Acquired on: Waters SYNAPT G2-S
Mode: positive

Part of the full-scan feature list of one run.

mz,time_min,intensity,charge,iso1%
262.1280,10.02,4.9e3,-,-
279.6852,10.02,4.6e3,2,47
554.2525,10.02,3.2e3,-,-
381.2498,10.02,2.9e3,-,-
534.2930,10.02,2.6e3,-,-
171.1491,10.02,2.3e3,-,-
188.1757,10.02,2.2e3,-,-
543.1301,10.02,1.4e3,-,-
820.3764,10.02,1.3e3,-,-
361.3646,10.02,1.3e3,-,-
409.2801,10.02,1.2e3,-,-
611.1816,10.10,2.0e3,-,-
307.0434,10.10,1.9e3,-,-
795.3326,10.10,1.5e3,-,-
365.1548,10.10,1.4e3,-,-
585.1375,10.17,5.5e3,-,-
735.8008,10.17,3.1e3,1,65
781.3912,10.17,2.6e3,-,-
701.4048,10.17,1.4e3,-,-
304.1969,10.25,1.1e4,-,-
622.1581,10.25,9.5e3,-,-
427.1739,10.25,8.9e3,-,-
742.3351,10.25,3.9e3,-,-
405.1522,10.25,3.9e3,-,-
216.0863,10.25,3.8e3,-,-
216.1232,10.25,3.6e3,-,-
527.2448,10.25,2.3e3,-,-
268.0508,10.25,2.2e3,-,-
373.1003,10.25,1.8e3,-,-
192.1222,10.25,1.3e3,-,-
397.1585,10.31,1.1e4,-,-
283.1214,10.31,8.2e3,-,-
511.2959,10.31,6.8e3,2,52
246.1808,10.31,4.1e3,-,-
124.0867,10.31,3.9e3,-,-
373.0665,10.31,3.8e3,-,-
265.1112,10.31,3.4e3,-,-
234.0970,10.31,3.3e3,-,-
538.2056,10.31,3.1e3,-,-
175.1190,10.31,3.0e3,-,-
572.1929,10.31,2.7e3,-,-
241.1543,10.31,2.3e3,-,-
357.2473,10.31,2.2e3,-,-
308.2174,10.31,2.1e3,-,-
429.0860,10.31,1.9e3,-,-
186.1055,10.31,1.8e3,-,-
239.1135,10.31,1.6e3,-,-
350.2269,10.31,1.3e3,-,-
184.0907,10.31,1.2e3,-,-
232.0811,10.39,5.5e3,-,-
610.1813,10.39,3.5e3,-,-
310.0806,10.39,2.8e3,-,-
170.0812,10.39,2.3e3,-,-
530.2726,10.39,2.3e3,2,53
280.0961,10.39,2.0e3,-,-
122.0712,10.39,1.9e3,-,-
144.0474,10.39,1.5e3,-,-
331.1100,10.45,6.3e3,-,-
126.0550,10.45,4.9e3,-,-
157.0607,10.45,4.1e3,-,-
330.0575,10.45,4.0e3,-,-
211.0708,10.45,3.3e3,-,-
793.3746,10.45,1.4e3,-,-
341.0178,10.45,9.7e2,-,-
144.1019,10.52,5.1e3,-,-
213.1229,10.52,4.8e3,-,-
356.0842,10.52,4.7e3,-,-
148.0604,10.52,4.1e3,-,-
371.2377,10.52,3.3e3,-,-
482.3058,10.52,2.8e3,-,-
100.0756,10.52,1.7e3,-,-
458.4699,10.52,1.2e3,-,-
762.2130,10.52,1.2e3,-,-
758.2179,10.60,8.5e3,1,76
684.2001,10.60,6.8e3,1,67
832.2366,10.60,6.4e3,1,83
208.1692,10.60,3.4e3,-,-
259.0919,10.60,2.9e3,-,-
241.0819,10.60,2.8e3,-,-
116.0705,10.60,2.4e3,-,-
429.2428,10.60,2.3e3,-,-
281.0504,10.60,1.6e3,-,-
599.2518,10.60,1.4e3,-,-
612.1799,10.60,1.4e3,-,-
434.1147,10.66,7.4e3,-,-
123.0552,10.66,2.5e3,-,-
198.0882,10.80,2.0e3,-,-
163.0600,10.89,1.1e4,-,-
126.0548,10.89,8.3e3,-,-
180.0865,10.89,5.4e3,-,-
232.0819,10.89,5.1e3,-,-
310.1753,10.95,8.1e3,-,-
238.0709,10.95,5.6e3,-,-
256.0815,10.95,5.6e3,-,-
238.1180,10.95,4.9e3,-,-
234.0967,10.95,4.8e3,-,-
159.0765,10.95,4.8e3,-,-
190.0975,10.95,4.0e3,-,-
240.2316,10.95,3.9e3,-,-
282.1069,10.95,2.9e3,-,-
